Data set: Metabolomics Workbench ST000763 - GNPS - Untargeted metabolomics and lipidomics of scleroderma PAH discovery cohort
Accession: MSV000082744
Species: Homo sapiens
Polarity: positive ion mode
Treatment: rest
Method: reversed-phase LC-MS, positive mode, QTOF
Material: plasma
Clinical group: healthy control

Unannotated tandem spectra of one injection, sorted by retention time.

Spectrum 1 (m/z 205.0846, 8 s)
84.9938 <27>; 88.1070 <14>; 103.0030 <15>; 118.0804 <100>; 122.9323 <7>; 134.0944 <7>; 144.9999 <26>; 145.0470 <23>; 146.0906 <18>; 149.0174 <13>; 175.1162 <10>; 187.9839 <9>; 188.1317 <6>; 190.1344 <9>

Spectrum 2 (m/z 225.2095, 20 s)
60.0827 <8>; 88.1139 <19>; 102.1286 <100>; 141.0672 <2>; 151.0554 <1>; 162.0597 <1>; 179.0548 <1>; 207.0441 <1>; 225.2075 <24>

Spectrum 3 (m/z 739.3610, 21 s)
112.8974 <5>; 136.9416 <4>; 268.9940 <7>; 276.9045 <4>; 284.9762 <5>; 410.9630 <5>; 433.0047 <5>; 448.9650 <4>; 492.9650 <5>; 515.0071 <5>; 559.8132 <5>; 641.3774 <4>; 657.3323 <6>; 739.3511 <100>

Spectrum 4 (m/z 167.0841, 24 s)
107.0793 <2>; 108.0777 <5>; 109.0614 <2>; 115.0511 <5>; 125.0672 <4>; 125.1035 <4>; 128.0567 <8>; 141.0635 <5>; 149.0174 <2>; 150.0348 <4>; 151.0482 <13>; 152.0556 <73>; 164.0549 <9>; 165.0630 <100>

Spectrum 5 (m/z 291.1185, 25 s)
88.1120 <59>; 104.9919 <42>; 120.9673 <31>; 209.0471 <52>; 209.0611 <45>; 209.0828 <86>; 209.1100 <100>; 231.0549 <87>; 231.0904 <62>; 231.1047 <36>; 231.1433 <29>; 273.1055 <35>; 273.1456 <87>; 274.1269 <28>

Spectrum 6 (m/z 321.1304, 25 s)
159.1176 <1>; 238.1538 <1>; 239.0668 <3>; 239.0880 <2>; 239.1080 <1>; 239.1266 <2>; 239.1750 <1>; 261.1220 <1>; 263.1409 <1>; 275.2057 <1>; 279.2229 <1>; 280.0412 <4>; 303.1237 <3>; 321.1304 <100>

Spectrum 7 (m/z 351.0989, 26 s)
59.0646 <2>; 104.9918 <4>; 156.1459 <2>; 186.9950 <9>; 209.1624 <2>; 268.9968 <21>; 269.1086 <4>; 291.1557 <2>; 292.1667 <4>; 316.1880 <2>; 333.1725 <2>; 334.0954 <2>; 334.2122 <4>; 351.1017 <100>

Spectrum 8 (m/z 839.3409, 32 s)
425.1350 <33>; 453.1662 <100>; 839.3369 <15>

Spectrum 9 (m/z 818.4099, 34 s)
105.0703 <1>; 119.0860 <11>; 135.0803 <3>; 267.1227 <2>; 281.1382 <6>; 295.1181 <2>; 387.1797 <29>; 397.2013 <1>; 404.2066 <18>; 415.2115 <100>; 432.2376 <50>; 818.4091 <27>

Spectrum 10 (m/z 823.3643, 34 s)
409.1625 <25>; 437.1946 <100>; 823.3646 <31>

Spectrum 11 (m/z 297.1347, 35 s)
101.1070 <7>; 105.0714 <10>; 127.0845 <8>; 133.0658 <100>; 143.1175 <5>; 168.1221 <6>; 210.1578 <16>; 238.1562 <5>; 255.1140 <5>; 261.2210 <6>; 279.1324 <8>; 279.2306 <28>; 280.1999 <6>; 297.1363 <57>

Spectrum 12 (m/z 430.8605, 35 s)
105.0700 <7>; 111.0441 <3>; 119.0877 <8>; 120.0910 <6>; 129.0564 <6>; 133.0666 <100>; 135.0847 <5>; 147.0633 <3>; 151.0868 <4>; 279.1233 <35>; 297.1348 <100>; 413.1852 <15>; 414.2090 <8>; 415.2173 <6>

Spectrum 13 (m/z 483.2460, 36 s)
69.0468 <28>; 119.0855 <12>; 135.0817 <4>; 147.0676 <1>; 295.1216 <1>; 397.2089 <2>; 415.2135 <27>; 423.2246 <3>; 429.3355 <2>; 448.3109 <2>; 448.3425 <2>; 465.3694 <1>; 466.3633 <1>; 483.2506 <100>

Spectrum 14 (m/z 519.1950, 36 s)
102.1267 <2>; 103.1337 <1>; 416.2098 <2>; 437.1930 <100>; 477.1122 <1>; 478.1302 <5>; 478.1485 <2>; 519.1919 <17>

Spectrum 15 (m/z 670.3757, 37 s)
119.0880 <16>; 167.0865 <70>; 255.2132 <7>; 256.1691 <100>; 256.2287 <19>; 256.2645 <9>; 281.1395 <6>; 415.2127 <65>; 416.2184 <7>; 432.2402 <50>; 437.1865 <7>; 437.2015 <10>; 438.1944 <8>; 670.3762 <15>

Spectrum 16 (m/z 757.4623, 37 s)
240.2348 <15>; 342.2653 <100>; 343.2272 <4>; 343.2546 <19>; 343.2707 <50>; 343.2991 <6>; 415.2045 <16>; 416.2065 <16>; 432.2394 <10>; 433.2499 <8>; 437.1956 <32>; 453.1736 <18>; 455.1735 <3>; 757.4673 <26>

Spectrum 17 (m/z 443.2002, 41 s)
91.0548 <3>; 117.0677 <4>; 119.0859 <87>; 133.0619 <6>; 135.0774 <2>; 249.1083 <3>; 328.2039 <3>; 328.2929 <4>; 389.3364 <2>; 408.2676 <3>; 408.3253 <7>; 425.3345 <7>; 426.3142 <7>; 443.2047 <100>

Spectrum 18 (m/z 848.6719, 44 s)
119.0863 <14>; 120.0895 <5>; 135.0810 <4>; 281.1392 <6>; 282.1427 <5>; 283.1444 <2>; 295.1182 <1>; 398.2042 <1>; 415.2126 <67>; 416.2163 <100>; 417.2192 <66>; 432.2388 <25>; 433.2431 <37>; 434.2455 <27>

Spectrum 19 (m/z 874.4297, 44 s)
119.0862 <10>; 281.1354 <3>; 295.1123 <2>; 309.1282 <1>; 415.2108 <48>; 429.2314 <1>; 432.2391 <10>; 443.2066 <56>; 459.1763 <6>; 459.2364 <1>; 459.2577 <2>; 460.1778 <7>; 460.2614 <100>; 874.4370 <19>

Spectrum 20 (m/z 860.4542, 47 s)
119.0864 <6>; 133.1027 <5>; 135.0815 <1>; 149.0962 <1>; 281.1388 <3>; 295.1180 <1>; 295.1547 <3>; 411.2192 <1>; 415.2114 <17>; 429.2278 <100>; 432.2396 <6>; 446.2546 <61>; 860.4435 <40>

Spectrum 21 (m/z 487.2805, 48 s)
59.0640 <11>; 73.0788 <1>; 88.1134 <5>; 89.1188 <1>; 100.1151 <1>; 101.1086 <3>; 101.1211 <1>; 119.0876 <1>; 415.2070 <1>; 427.1565 <1>; 434.3354 <1>; 453.1910 <1>; 470.2142 <2>; 487.2828 <100>

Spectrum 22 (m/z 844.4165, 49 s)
119.0860 <10>; 133.0657 <5>; 263.1287 <11>; 279.1221 <23>; 281.1388 <6>; 395.1841 <7>; 413.1972 <75>; 415.2125 <100>; 429.2340 <6>; 430.2241 <32>; 432.2376 <28>; 437.1943 <7>; 438.1961 <10>; 844.4276 <51>

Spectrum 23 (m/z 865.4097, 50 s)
433.1793 <1>; 437.1931 <23>; 451.1537 <4>; 451.2094 <100>; 453.1678 <7>; 865.4106 <43>

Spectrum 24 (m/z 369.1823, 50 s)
55.0572 <2>; 83.0506 <9>; 129.0711 <1>; 133.0646 <4>; 147.1149 <2>; 173.0950 <3>; 175.0146 <6>; 227.0462 <3>; 257.0567 <12>; 309.1764 <2>; 313.1207 <100>; 351.2868 <2>; 352.2897 <2>; 369.1854 <62>

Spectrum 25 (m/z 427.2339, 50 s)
59.0631 <29>; 88.1140 <1>; 89.0609 <1>; 89.1153 <1>; 119.0823 <1>; 119.0907 <2>; 284.1966 <1>; 309.2435 <1>; 363.3284 <2>; 391.3178 <5>; 392.2952 <3>; 409.3332 <7>; 410.3188 <11>; 427.2361 <100>

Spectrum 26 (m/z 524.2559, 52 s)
175.0146 <1>; 331.1293 <11>; 339.0346 <2>; 377.0903 <4>; 387.1942 <7>; 394.0881 <1>; 395.1019 <17>; 433.1533 <7>; 450.1506 <3>; 451.1630 <100>; 489.3588 <1>; 507.2253 <8>; 507.3676 <1>; 524.2566 <30>

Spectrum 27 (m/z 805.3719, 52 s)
391.1810 <23>; 407.1828 <2>; 421.2171 <4>; 437.1935 <100>; 805.3699 <38>

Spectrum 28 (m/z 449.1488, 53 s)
83.0507 <2>; 147.1150 <2>; 163.0170 <3>; 175.0143 <1>; 260.9931 <10>; 315.1062 <4>; 337.0236 <37>; 391.1656 <4>; 393.0860 <97>; 403.3508 <1>; 413.3476 <2>; 431.3549 <3>; 431.8987 <2>; 449.1488 <100>

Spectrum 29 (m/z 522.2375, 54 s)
260.9926 <5>; 337.0244 <10>; 393.0874 <39>; 437.1939 <3>; 449.1499 <100>; 466.1756 <2>; 505.2154 <10>; 522.2395 <20>

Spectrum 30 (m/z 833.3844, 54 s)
419.1824 <100>; 421.2118 <1>; 435.1514 <2>; 435.1728 <1>; 437.1949 <38>; 833.3864 <36>

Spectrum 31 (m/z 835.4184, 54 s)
287.1492 <1>; 407.1839 <2>; 419.1803 <2>; 420.1905 <4>; 421.2104 <100>; 437.1951 <80>; 451.2115 <2>

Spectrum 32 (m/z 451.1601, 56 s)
119.0848 <24>; 120.0893 <16>; 175.0147 <8>; 303.1166 <12>; 331.1279 <32>; 339.0374 <9>; 377.0887 <31>; 391.1598 <32>; 395.0997 <64>; 415.3519 <12>; 433.1524 <8>; 433.3527 <8>; 434.1808 <100>; 434.2133 <10>

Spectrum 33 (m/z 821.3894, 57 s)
407.1840 <100>; 423.1587 <2>; 437.1942 <91>; 453.1706 <5>; 479.2359 <3>; 509.2686 <1>; 821.3835 <52>

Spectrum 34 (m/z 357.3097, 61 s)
59.0627 <100>; 88.1135 <32>; 129.0658 <7>; 130.0743 <6>; 227.0495 <17>; 228.0533 <9>; 283.1142 <24>; 284.1115 <46>; 298.1470 <7>; 340.1788 <89>; 340.2282 <5>; 340.2675 <14>; 340.2855 <5>; 357.3055 <93>

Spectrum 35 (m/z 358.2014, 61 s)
88.1136 <10>; 149.0239 <10>; 152.0601 <5>; 173.1341 <6>; 205.0862 <6>; 256.9669 <15>; 305.2427 <5>; 309.2060 <4>; 309.2220 <5>; 313.1442 <18>; 341.0928 <100>; 341.1743 <8>; 341.1939 <7>; 358.2013 <47>

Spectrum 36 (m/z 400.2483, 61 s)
88.0765 <2>; 88.1134 <100>; 102.1286 <1>; 119.0843 <2>; 133.0652 <10>; 187.1126 <3>; 233.1179 <12>; 249.1137 <1>; 337.1812 <3>; 383.1845 <5>; 383.2844 <1>; 400.2471 <50>

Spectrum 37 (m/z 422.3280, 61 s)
85.0305 <2>; 88.1129 <3>; 175.0129 <2>; 195.1224 <1>; 287.1399 <3>; 293.0338 <4>; 349.0945 <15>; 362.1318 <1>; 362.1994 <2>; 387.2917 <2>; 404.3194 <1>; 405.1601 <23>; 405.3137 <3>; 422.3245 <100>

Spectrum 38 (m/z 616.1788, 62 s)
89.0609 <1>; 133.0854 <1>; 177.1115 <1>; 273.2426 <1>; 274.2752 <1>; 338.1324 <1>; 459.2780 <6>; 498.1529 <1>; 556.2760 <1>; 557.1600 <10>; 572.2671 <1>; 599.4384 <6>; 614.2003 <1>; 616.1760 <100>

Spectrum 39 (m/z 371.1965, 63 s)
59.0630 <100>; 88.1148 <5>; 119.0878 <3>; 133.0676 <3>; 142.0793 <3>; 157.1009 <7>; 159.1165 <4>; 185.1317 <9>; 221.1569 <3>; 268.2602 <16>; 315.1394 <6>; 353.2014 <4>; 354.1910 <9>; 371.1940 <86>

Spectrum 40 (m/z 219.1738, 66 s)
54.9911 <3>; 91.0565 <2>; 98.9765 <45>; 119.0882 <3>; 121.1025 <3>; 149.0966 <11>; 158.9982 <10>; 159.0329 <19>; 159.0785 <2>; 163.1159 <2>; 189.1281 <23>; 203.1430 <6>; 204.1466 <3>; 219.1731 <100>

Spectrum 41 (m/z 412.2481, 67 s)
88.1135 <18>; 100.1131 <65>; 133.0650 <23>; 157.1049 <11>; 199.1139 <9>; 245.1167 <26>; 325.2243 <28>; 325.2804 <13>; 341.2864 <8>; 349.1825 <13>; 377.2975 <14>; 395.1883 <11>; 395.3118 <8>; 412.2470 <100>

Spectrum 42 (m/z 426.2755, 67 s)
85.0284 <5>; 88.1132 <41>; 100.1156 <4>; 102.1270 <4>; 119.0911 <5>; 133.0648 <10>; 177.1224 <4>; 292.1591 <6>; 339.2297 <5>; 409.1889 <4>; 409.2824 <4>; 409.3101 <5>; 409.3528 <3>; 426.2763 <100>

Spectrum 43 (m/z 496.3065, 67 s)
83.0882 <8>; 100.1135 <100>; 104.1080 <11>; 119.0870 <15>; 184.0728 <37>; 185.0754 <22>; 186.0792 <14>; 197.1911 <8>; 263.1280 <58>; 283.1786 <8>; 397.2005 <82>; 455.1402 <8>; 478.3170 <21>; 479.3708 <22>

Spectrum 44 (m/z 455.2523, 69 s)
59.0632 <48>; 119.0850 <5>; 224.1774 <1>; 337.2049 <1>; 384.3363 <1>; 391.3590 <1>; 395.3484 <2>; 397.1996 <2>; 401.3383 <4>; 414.2629 <1>; 419.3448 <3>; 437.3557 <2>; 438.2177 <1>; 455.2534 <100>

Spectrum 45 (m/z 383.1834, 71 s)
59.0647 <7>; 88.1140 <8>; 133.0625 <41>; 151.0773 <5>; 159.1094 <6>; 176.1046 <6>; 231.0961 <23>; 249.1111 <39>; 301.1405 <100>; 324.2116 <12>; 325.2285 <38>; 325.2828 <17>; 365.2872 <7>; 366.2049 <7>

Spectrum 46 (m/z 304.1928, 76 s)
95.0867 <5>; 107.0485 <29>; 111.1286 <8>; 113.0609 <41>; 133.0650 <7>; 135.0811 <100>; 193.1256 <14>; 262.9749 <12>; 286.1546 <11>; 287.1422 <8>; 287.1612 <20>; 287.1760 <10>; 287.2264 <5>; 304.1918 <47>

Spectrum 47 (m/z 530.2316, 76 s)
88.1133 <14>; 100.1112 <3>; 245.2265 <2>; 281.2484 <14>; 299.2605 <4>; 317.2692 <7>; 389.2696 <17>; 415.2166 <2>; 431.1622 <2>; 477.3966 <2>; 479.1907 <2>; 495.3941 <2>; 513.3864 <2>; 530.2327 <100>

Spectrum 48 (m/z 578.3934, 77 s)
104.1075 <2>; 184.0728 <11>; 451.1646 <2>; 502.3278 <6>; 520.3394 <100>; 561.2753 <2>; 578.3923 <15>

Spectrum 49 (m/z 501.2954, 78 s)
59.0630 <17>; 135.0897 <1>; 239.1792 <1>; 338.2733 <1>; 403.4075 <2>; 416.2137 <1>; 419.1733 <1>; 433.1228 <3>; 440.2335 <2>; 458.2364 <3>; 458.2487 <1>; 483.3907 <1>; 484.2949 <3>; 501.2926 <100>

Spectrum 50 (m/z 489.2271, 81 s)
59.0627 <24>; 119.0844 <1>; 120.0859 <2>; 281.1410 <1>; 415.2218 <2>; 416.2120 <4>; 418.3813 <1>; 431.1705 <2>; 436.3980 <1>; 472.2610 <2>; 472.2772 <4>; 472.2957 <2>; 472.3482 <1>; 489.2244 <100>

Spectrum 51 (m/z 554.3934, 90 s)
104.1078 <3>; 184.0732 <16>; 478.3305 <8>; 496.3390 <100>; 554.3924 <13>

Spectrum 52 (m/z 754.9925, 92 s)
104.1078 <4>; 184.0740 <6>; 459.2482 <16>; 478.3210 <2>; 478.3377 <2>; 479.3361 <1>; 496.3394 <68>; 497.3295 <3>; 497.3503 <7>; 510.3581 <1>; 518.3200 <100>; 519.3226 <9>; 754.9908 <21>

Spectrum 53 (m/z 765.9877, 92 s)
104.1075 <2>; 313.2670 <1>; 459.2461 <22>; 518.3217 <100>; 519.3263 <9>; 765.9873 <20>

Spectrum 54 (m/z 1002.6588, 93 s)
104.1083 <1>; 184.0737 <1>; 459.2480 <1>; 478.3293 <1>; 496.3417 <9>; 497.3460 <1>; 510.3477 <1>; 518.3217 <8>; 519.3156 <1>; 534.2988 <2>; 754.9966 <1>; 991.6689 <31>; 992.6783 <4>; 1002.6558 <100>

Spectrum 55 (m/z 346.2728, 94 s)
98.9846 <18>; 133.1013 <1>; 174.9916 <10>; 176.9895 <5>; 214.0507 <3>; 250.9990 <6>; 252.9986 <12>; 284.0188 <3>; 302.0273 <5>; 311.2412 <2>; 329.0051 <37>; 329.0848 <6>; 329.2274 <3>; 346.2756 <100>

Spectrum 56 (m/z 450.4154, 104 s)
59.0627 <4>; 88.1131 <91>; 244.9977 <3>; 367.1941 <3>; 377.1050 <3>; 387.3246 <2>; 397.3100 <2>; 404.3566 <3>; 415.3214 <6>; 432.3565 <4>; 433.1545 <53>; 433.2163 <4>; 433.3234 <3>; 450.4161 <100>

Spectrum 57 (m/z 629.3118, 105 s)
88.1156 <1>; 102.1285 <1>; 104.1084 <4>; 339.2817 <2>; 349.2101 <2>; 485.2647 <39>; 544.3365 <99>; 567.3228 <3>; 569.2501 <1>; 576.4794 <2>; 594.4853 <2>; 612.4952 <1>; 627.3157 <2>; 629.3134 <100>

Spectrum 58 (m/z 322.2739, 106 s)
138.0307 <2>; 151.0945 <3>; 219.1734 <2>; 237.1169 <5>; 238.0756 <3>; 238.1493 <2>; 239.1495 <15>; 280.1519 <5>; 281.1758 <9>; 287.1692 <9>; 287.2360 <4>; 305.2469 <6>; 305.2713 <8>; 322.2773 <100>

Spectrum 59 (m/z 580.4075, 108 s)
104.1074 <2>; 184.0728 <10>; 504.3430 <6>; 522.3544 <100>; 580.4065 <20>

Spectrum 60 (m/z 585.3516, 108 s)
59.0634 <12>; 113.0968 <3>; 171.1488 <9>; 252.2039 <2>; 287.1547 <2>; 299.1424 <5>; 343.1967 <3>; 361.2334 <34>; 473.2689 <3>; 532.4510 <3>; 550.4582 <4>; 567.4069 <5>; 568.4566 <5>; 585.3539 <100>
